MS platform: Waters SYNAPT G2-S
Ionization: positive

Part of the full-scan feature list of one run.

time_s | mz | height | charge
44 | 859.684 | 4.3e3 | -
44 | 927.773 | 3.9e3 | -
44 | 475.151 | 3.6e3 | -
44 | 421.110 | 3.2e3 | -
44 | 955.803 | 3.0e3 | -
44 | 1001.689 | 3.0e3 | -
44 | 486.305 | 2.7e3 | -
44 | 573.411 | 2.2e3 | -
45 | 839.648 | 8.0e3 | -
45 | 347.073 | 5.2e3 | -
45 | 1029.668 | 4.2e3 | -
45 | 693.459 | 4.1e3 | -
45 | 637.397 | 3.5e3 | -
45 | 791.638 | 3.4e3 | -
45 | 291.083 | 2.9e3 | -
45 | 829.723 | 2.8e3 | -
46 | 455.115 | 8.4e3 | -
46 | 885.735 | 6.6e3 | -
46 | 228.098 | 5.2e3 | -
46 | 393.113 | 4.1e3 | -
46 | 891.668 | 4.0e3 | -
46 | 773.593 | 3.6e3 | -
46 | 661.460 | 3.3e3 | -
46 | 677.455 | 3.2e3 | -
46 | 929.787 | 3.0e3 | -
46 | 618.441 | 2.9e3 | -
46 | 917.698 | 2.7e3 | -
47 | 893.695 | 7.6e3 | -
47 | 289.089 | 7.1e3 | -
47 | 377.177 | 6.3e3 | -
47 | 860.700 | 4.3e3 | -
47 | 679.451 | 4.2e3 | -
47 | 387.100 | 3.6e3 | -
47 | 773.576 | 3.3e3 | -
47 | 926.626 | 3.1e3 | -
47 | 694.618 | 3.0e3 | -
47 | 169.048 | 2.7e3 | -
47 | 922.729 | 2.6e3 | -
47 | 680.395 | 2.5e3 | -
48 | 749.523 | 8.1e3 | 1
